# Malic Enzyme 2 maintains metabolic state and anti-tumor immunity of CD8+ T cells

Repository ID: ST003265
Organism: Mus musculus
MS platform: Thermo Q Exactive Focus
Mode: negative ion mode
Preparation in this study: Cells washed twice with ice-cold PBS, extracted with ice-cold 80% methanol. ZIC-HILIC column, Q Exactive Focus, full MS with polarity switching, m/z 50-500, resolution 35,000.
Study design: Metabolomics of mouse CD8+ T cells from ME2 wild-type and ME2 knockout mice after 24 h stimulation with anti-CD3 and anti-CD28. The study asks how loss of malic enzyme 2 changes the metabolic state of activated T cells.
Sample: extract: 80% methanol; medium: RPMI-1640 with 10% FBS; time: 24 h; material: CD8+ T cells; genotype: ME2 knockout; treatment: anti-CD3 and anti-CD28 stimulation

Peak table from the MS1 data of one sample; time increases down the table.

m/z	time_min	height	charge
255.982	9.68	1.3e5	-
297.015	9.68	1.3e5	-
83.025	9.69	1.3e6	-
134.895	9.69	8.4e5	-
116.929	9.69	8.1e5	-
109.041	9.69	3.5e5	-
135.030	9.69	2.9e5	-
132.057	9.69	2.5e5	-
236.953	9.69	2.2e5	-
107.037	9.69	1.7e5	-
87.045	9.69	1.5e5	-
171.139	9.71	8.7e5	-
289.102	9.71	5.6e5	1
204.971	9.71	1.4e5	-
73.030	9.72	5.4e5	-
164.000	9.72	2.0e5	-
179.038	9.72	1.5e5	-
162.968	9.74	1.6e5	-
273.125	9.74	1.5e5	-
127.002	9.75	2.2e6	-
112.986	9.75	1.1e6	-
229.135	9.75	7.6e5	1
126.003	9.75	6.9e5	-
147.045	9.75	5.6e5	-
79.957	9.75	3.4e5	-
236.079	9.75	2.9e5	-
205.160	9.75	2.8e5	-
246.075	9.75	2.6e5	1
373.085	9.75	2.6e5	-
269.965	9.75	1.6e5	-
232.060	9.75	1.4e5	-
106.041	9.77	2.0e6	-
119.017	9.77	1.6e6	-
208.985	9.77	8.0e5	-
176.984	9.77	3.7e5	-
145.052	9.77	1.6e5	-
92.026	9.77	1.5e5	-
271.005	9.78	8.3e5	-
179.038	9.78	1.9e5	-
181.966	9.80	4.2e5	-
182.032	9.80	3.2e5	-
191.995	9.80	2.6e5	-
211.002	9.80	2.4e5	-
176.984	9.81	4.0e5	-
141.015	9.81	3.1e5	-
183.963	9.83	1.6e5	-
146.966	9.85	1.4e6	-
311.169	9.85	1.6e5	-
127.002	9.86	2.0e6	-
116.935	9.86	7.6e5	-
179.038	9.88	1.7e5	-
83.025	9.92	1.4e6	-
109.041	9.92	4.4e5	-
82.030	9.92	1.8e5	-
130.042	9.92	1.8e5	-
95.025	9.92	1.5e5	-
213.013	9.94	2.1e6	1
112.986	9.94	9.3e5	-
115.077	9.94	2.0e5	-
452.068	9.94	1.3e5	-
185.994	9.95	6.5e5	1
426.058	9.95	2.6e5	-
207.976	9.95	1.7e5	-
227.961	9.95	1.5e5	-
422.030	9.95	1.4e5	-
114.936	9.97	1.7e6	-
210.039	9.97	1.5e6	1
275.032	9.97	1.5e6	1
279.234	9.97	4.0e5	-
323.024	9.97	2.9e5	-
308.099	9.97	1.8e5	-
196.023	9.98	5.4e5	1
430.085	9.98	1.7e5	-
129.033	9.98	1.6e5	-
246.006	9.98	1.5e5	-
291.007	9.98	1.3e5	-
106.041	10.00	9.3e5	-
301.042	10.00	3.9e5	1
297.014	10.00	3.1e5	-
286.025	10.00	3.0e5	-
226.004	10.00	1.9e5	-
236.079	10.01	5.4e5	-
281.112	10.01	2.7e5	-
250.055	10.01	2.5e5	-
284.268	10.03	9.1e5	-
146.966	10.03	9.1e5	-
146.046	10.03	6.8e5	1
150.018	10.04	6.3e5	-
190.010	10.04	1.9e5	-
121.030	10.06	8.8e5	-
111.020	10.06	8.2e5	1
232.021	10.06	4.0e5	-
255.982	10.06	2.1e5	-
200.174	10.06	1.8e5	-
295.975	10.06	1.5e5	-
174.993	10.07	9.6e5	-
176.984	10.07	4.2e5	-
243.063	10.07	3.0e5	-
170.080	10.07	1.8e5	-
165.020	10.07	1.6e5	-
